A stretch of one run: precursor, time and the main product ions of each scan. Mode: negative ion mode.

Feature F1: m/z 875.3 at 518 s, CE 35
625.7:3 668.2:12 669.0:1 693.8:1 709.9:25 710.6:1 727.3:12 728.0:100 729.0:2 810.6:1 828.1:16 828.9:80 854.5:1

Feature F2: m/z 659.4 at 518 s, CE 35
478.8:3 537.6:2 589.8:2 590.8:1 599.3:100 600.4:38 611.6:2 612.5:3 613.6:1 627.6:1

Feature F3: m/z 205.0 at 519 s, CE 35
110.9:58 112.0:3 130.9:2 143.0:6 158.9:3 160.9:1 172.9:100 173.8:3 186.9:1

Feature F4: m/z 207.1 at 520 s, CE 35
111.0:1 111.9:3 160.9:100 161.9:1 162.8:2 172.9:2 174.0:5

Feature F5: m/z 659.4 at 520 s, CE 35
438.9:1 575.6:1 599.3:100 600.3:31 612.0:2 613.0:4 614.0:3 626.8:1

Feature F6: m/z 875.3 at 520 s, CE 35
625.7:5 668.1:11 710.1:33 727.2:10 727.8:100 728.8:3 810.4:2 827.4:4 828.7:99

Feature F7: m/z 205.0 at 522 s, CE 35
87.0:1 110.9:70 112.0:3 131.0:1 142.9:6 158.9:3 160.9:1 172.9:100 174.0:3 187.1:2

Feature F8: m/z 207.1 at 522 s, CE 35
111.0:1 111.9:2 161.0:100 162.0:1 163.0:1 173.0:2 173.9:3

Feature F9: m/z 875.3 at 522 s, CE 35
524.8:1 625.8:4 668.2:6 709.9:24 710.7:1 727.8:100 728.5:2 750.9:1 810.7:1 827.1:2 828.7:77 829.7:2

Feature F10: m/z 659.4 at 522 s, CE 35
437.8:1 478.7:2 590.4:2 591.7:2 599.3:100 600.3:40 611.8:2 612.9:5 614.1:1 626.5:1

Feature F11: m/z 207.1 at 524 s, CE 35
111.1:1 112.0:2 160.9:100 162.8:2 172.9:3 173.9:4

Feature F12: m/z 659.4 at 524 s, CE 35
478.2:1 574.6:1 599.3:100 600.3:36 611.9:2 613.0:5 613.9:3

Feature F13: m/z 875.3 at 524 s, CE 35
625.6:7 668.0:8 709.4:3 710.0:22 727.9:100 729.0:1 751.0:1 810.5:2 828.0:14 828.9:96

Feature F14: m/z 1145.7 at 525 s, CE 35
857.2:19 938.7:9 963.1:26 969.6:8 975.9:15 1041.3:100 1043.9:11 1060.4:8 1063.5:11 1081.3:28 1098.2:12 1098.9:11 1109.9:8 1122.5:10

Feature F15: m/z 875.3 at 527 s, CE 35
524.8:1 625.6:5 668.1:12 710.0:20 727.8:100 790.4:2 828.3:17 828.9:73

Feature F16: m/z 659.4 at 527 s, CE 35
590.6:1 591.8:1 599.3:100 600.3:36 612.3:2 613.3:4 614.0:2

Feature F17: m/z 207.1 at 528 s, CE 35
110.9:1 112.0:2 160.9:100 162.0:1 163.0:2 173.0:2 173.9:3

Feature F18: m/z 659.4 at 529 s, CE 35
478.6:1 574.8:1 589.9:2 599.3:100 600.3:32 611.9:3 612.6:2 613.3:1 614.1:1

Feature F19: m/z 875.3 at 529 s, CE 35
525.0:2 625.7:3 667.6:2 668.2:7 710.0:23 727.9:100 729.0:3 751.8:1 754.0:1 828.2:11 828.8:70

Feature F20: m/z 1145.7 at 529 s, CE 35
541.8:12 678.8:9 857.3:14 935.9:22 984.9:8 995.5:10 1014.6:10 1041.2:100 1070.7:10 1081.1:21 1098.4:14 1099.2:22 1106.9:12 1146.0:13

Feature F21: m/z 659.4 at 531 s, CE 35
479.0:1 599.3:100 600.4:30 613.0:3

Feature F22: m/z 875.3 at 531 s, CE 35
524.8:1 625.8:3 668.1:11 694.7:1 697.9:1 709.9:26 727.8:100 728.8:3 828.1:10 828.8:81 829.6:2

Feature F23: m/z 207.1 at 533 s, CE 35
111.0:1 111.9:2 160.9:100 162.0:1 162.9:2 173.0:3 173.9:3

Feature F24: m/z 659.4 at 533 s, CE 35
478.6:4 599.3:100 600.3:31 612.6:2 613.8:3

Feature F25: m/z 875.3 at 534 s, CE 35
625.7:2 668.2:11 710.1:26 727.8:100 729.0:3 810.5:2 827.3:2 828.3:17 828.9:74

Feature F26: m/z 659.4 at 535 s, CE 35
478.8:1 522.7:1 599.3:100 600.3:32 611.8:2 612.8:2 613.8:2 627.7:1

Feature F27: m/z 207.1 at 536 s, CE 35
112.0:1 160.9:100 161.9:1 163.0:2 173.0:3 173.9:2

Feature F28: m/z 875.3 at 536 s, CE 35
625.5:5 668.1:8 669.2:1 710.0:21 727.2:9 727.9:100 728.7:2 805.6:1 828.7:94

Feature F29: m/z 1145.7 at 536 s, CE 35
668.1:6 824.1:4 952.8:4 964.8:13 981.3:5 983.6:4 1041.3:100 1073.1:10 1081.5:10 1097.9:13 1098.6:9 1099.2:25 1104.1:11 1125.8:11

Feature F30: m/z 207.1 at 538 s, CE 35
112.0:2 160.9:100 161.9:1 162.9:2 173.0:3 174.0:3

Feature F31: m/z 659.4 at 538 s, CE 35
477.8:1 479.1:2 589.8:1 592.1:1 599.3:100 600.3:39 611.8:2 612.7:5 614.0:4

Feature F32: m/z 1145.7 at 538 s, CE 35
803.0:16 873.6:9 936.7:45 951.8:21 1010.2:11 1015.4:10 1041.4:100 1050.6:9 1054.4:15 1066.5:14 1081.4:21 1099.0:11 1113.8:11 1126.7:12

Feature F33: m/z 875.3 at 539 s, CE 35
490.9:5 625.8:3 645.9:7 667.8:8 678.9:4 680.7:27 681.6:100 682.7:73 683.8:7 701.9:3 710.0:28 727.7:91 828.2:11 828.8:68

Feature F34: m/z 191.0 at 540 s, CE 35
87.0:1 110.9:100 111.9:5 128.9:3 130.8:1 172.9:20 173.9:1

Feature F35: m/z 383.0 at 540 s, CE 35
190.9:100

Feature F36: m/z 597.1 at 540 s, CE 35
191.0:1 403.0:1 404.9:100 405.9:3 488.3:1 577.3:1 578.2:1

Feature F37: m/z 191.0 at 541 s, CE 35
110.9:100 111.9:6 128.9:2 172.9:20 174.0:1

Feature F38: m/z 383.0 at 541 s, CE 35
191.0:100

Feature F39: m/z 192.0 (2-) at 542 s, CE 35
87.0:1 110.9:100 111.9:5 113.0:1 129.0:2 130.8:1 172.9:22

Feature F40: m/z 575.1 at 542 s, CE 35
266.0:47 266.9:24 302.0:21 383.8:23 470.0:22 474.2:26 475.0:100 476.1:60 490.1:34 530.0:49 543.2:32 555.9:26 556.9:51 557.8:25

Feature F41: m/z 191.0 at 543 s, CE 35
86.9:1 110.9:100 111.9:6 129.0:2 131.0:1 172.9:22 173.9:1

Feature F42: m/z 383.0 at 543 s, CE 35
190.9:100

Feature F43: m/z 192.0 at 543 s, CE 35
87.0:1 110.9:100 111.9:7 128.8:2 172.8:19 173.8:1

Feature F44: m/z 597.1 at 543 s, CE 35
386.8:1 402.3:2 404.9:100 405.6:1

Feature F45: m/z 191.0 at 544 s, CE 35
110.9:100 111.9:6 129.0:2 130.8:1 172.9:20

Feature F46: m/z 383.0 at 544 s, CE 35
191.0:100

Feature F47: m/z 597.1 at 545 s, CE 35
404.9:100

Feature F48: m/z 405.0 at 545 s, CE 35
172.9:2 190.9:100 192.0:5 386.9:14

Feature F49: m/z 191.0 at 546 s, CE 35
110.9:100 111.9:5 129.0:2 131.0:1 172.9:18 174.0:1

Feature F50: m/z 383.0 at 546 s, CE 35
191.0:100 221.0:2 253.0:1

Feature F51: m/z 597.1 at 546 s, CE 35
404.9:100

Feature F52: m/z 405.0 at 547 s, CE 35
173.0:2 190.9:100 191.9:5 386.9:14 387.9:2

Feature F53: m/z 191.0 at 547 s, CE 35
110.9:100 111.9:5 128.9:2 130.8:1 172.8:19 173.9:2

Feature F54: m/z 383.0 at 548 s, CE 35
191.0:100 220.9:1 252.9:1 280.1:1

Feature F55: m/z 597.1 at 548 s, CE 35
404.9:100

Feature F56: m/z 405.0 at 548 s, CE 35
172.9:1 190.9:100 192.0:5 300.8:1 386.9:13 388.0:2

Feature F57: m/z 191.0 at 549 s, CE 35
86.9:1 110.9:100 111.9:6 129.0:1 130.9:1 172.9:20 173.9:1

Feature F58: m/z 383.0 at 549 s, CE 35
190.9:100 221.0:2 253.0:3 265.0:1 278.0:3 280.1:1 336.7:1 337.4:1 338.9:1 339.9:1 346.9:1 366.0:1

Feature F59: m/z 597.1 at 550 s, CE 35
404.9:100 420.9:1

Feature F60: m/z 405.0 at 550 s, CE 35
173.0:2 190.9:100 192.0:6 301.0:1 386.9:12 387.9:2

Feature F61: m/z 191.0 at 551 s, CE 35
87.0:1 110.9:100 112.0:5 128.9:2 130.9:1 172.9:19 173.9:2

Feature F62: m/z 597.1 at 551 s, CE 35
404.9:100 420.9:2 478.9:2

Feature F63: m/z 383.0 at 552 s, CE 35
190.9:100 221.0:9 252.9:11 254.8:4 265.0:5 280.0:6 295.7:7 336.2:4 337.0:6 337.9:5 338.9:7 340.0:6 346.9:4 350.8:10

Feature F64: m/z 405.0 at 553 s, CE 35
172.9:1 190.9:100 191.9:6 386.9:14 387.8:2

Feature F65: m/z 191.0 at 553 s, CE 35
87.0:1 110.9:100 112.0:5 128.8:2 173.0:21

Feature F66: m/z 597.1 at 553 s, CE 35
376.0:2 391.1:2 403.1:1 405.0:100 405.9:2 420.9:4 448.8:3 478.9:7 480.0:4 550.5:2 551.9:1 564.9:2 576.8:2 577.7:1

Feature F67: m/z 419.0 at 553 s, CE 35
172.9:2 190.9:100 191.9:4 213.0:2 374.0:1 386.9:42 387.9:5 400.8:5

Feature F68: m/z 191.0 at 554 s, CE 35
110.9:100 112.0:6 129.0:2 172.9:18

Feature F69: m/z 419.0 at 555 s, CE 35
173.0:2 191.0:100 192.0:5 205.2:1 213.0:2 368.9:1 371.8:1 386.9:49 387.9:5 400.9:5

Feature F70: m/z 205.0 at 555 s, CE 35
87.0:1 111.0:85 112.0:5 131.0:1 143.0:7 159.0:1 172.8:100 173.9:4 186.9:1

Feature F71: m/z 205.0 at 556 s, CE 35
87.0:1 111.0:73 112.0:4 130.9:2 142.9:7 172.9:100 174.0:2

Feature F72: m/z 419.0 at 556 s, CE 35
173.0:1 191.0:100 192.0:7 212.9:2 386.8:45 387.9:4 400.9:6 401.9:1

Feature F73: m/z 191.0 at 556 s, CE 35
110.9:100 112.0:5 129.0:3 172.8:19 173.9:1

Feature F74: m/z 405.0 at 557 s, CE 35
173.0:2 191.0:100 192.0:5 231.0:2 300.9:1 358.8:2 359.9:1 387.0:14 387.9:2

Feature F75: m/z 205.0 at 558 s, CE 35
86.9:1 110.9:83 111.9:3 130.9:2 143.0:8 172.9:100 173.9:4

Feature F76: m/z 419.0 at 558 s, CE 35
172.9:2 190.9:100 192.0:6 205.0:1 212.9:2 314.9:1 369.0:1 386.8:43 388.0:3 400.9:5

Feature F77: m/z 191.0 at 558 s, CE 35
86.9:1 110.9:100 112.0:6 129.0:3 146.9:1 172.9:18 174.0:1

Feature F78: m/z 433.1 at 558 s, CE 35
173.0:1 191.0:6 205.0:16 206.0:1 227.0:3 348.0:1 368.9:8 386.9:1 400.9:100 401.9:10 414.9:1

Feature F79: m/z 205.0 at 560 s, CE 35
87.0:1 111.0:76 111.9:4 130.9:1 143.0:7 159.0:1 172.8:100 173.9:3

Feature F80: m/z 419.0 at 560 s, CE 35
172.9:2 191.0:100 192.1:5 205.0:1 213.1:1 315.0:1 368.9:1 371.8:1 372.9:1 386.9:42 388.0:4 400.8:5

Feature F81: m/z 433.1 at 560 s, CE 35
172.9:2 191.0:5 205.0:18 206.1:2 226.9:3 338.9:1 347.9:1 369.0:8 386.9:2 400.9:100 401.9:12 414.8:1

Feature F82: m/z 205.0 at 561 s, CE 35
86.9:2 110.9:85 112.0:4 131.0:1 142.9:9 172.8:100 174.0:5

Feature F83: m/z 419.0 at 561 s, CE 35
173.0:1 190.9:100 192.0:6 204.9:1 212.9:2 315.0:1 350.9:2 386.9:39 387.9:6 400.8:6 401.7:1

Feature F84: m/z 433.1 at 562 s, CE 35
172.9:2 191.1:4 205.0:21 206.1:1 226.9:3 369.0:8 387.0:1 400.8:100 401.9:11 415.0:1

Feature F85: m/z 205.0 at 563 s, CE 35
87.0:1 110.9:88 112.0:4 130.9:2 143.0:8 172.9:100 173.9:5

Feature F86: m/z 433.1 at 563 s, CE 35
173.0:2 191.0:4 205.1:19 206.1:2 226.9:3 338.9:1 347.9:2 369.0:7 400.8:100 402.0:12 414.9:1

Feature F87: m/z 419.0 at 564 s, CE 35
173.0:2 190.9:100 191.9:7 212.9:2 350.8:2 371.8:2 372.9:1 373.8:1 386.9:41 388.0:5 400.3:1 401.0:5

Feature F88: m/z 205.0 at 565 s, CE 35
86.9:1 110.9:80 111.9:5 130.9:2 143.0:7 172.9:100 174.0:4

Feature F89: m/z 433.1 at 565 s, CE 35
173.0:3 191.0:4 204.9:24 206.0:2 226.9:4 338.8:1 347.8:1 369.0:7 370.0:1 386.9:1 400.9:100 402.0:12 414.8:1

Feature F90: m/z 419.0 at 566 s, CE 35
191.0:100 191.9:8 211.0:1 300.9:1 314.9:1 329.8:1 350.9:1 371.8:1 372.7:1 373.8:1 386.3:4 386.9:31 387.9:4 400.9:6

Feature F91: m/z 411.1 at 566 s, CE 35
173.0:22 204.9:100 231.0:5 313.7:5 326.9:4 338.8:4 363.9:11 364.9:21 366.0:6 367.1:4 368.0:7 377.9:7 379.9:5 393.0:4
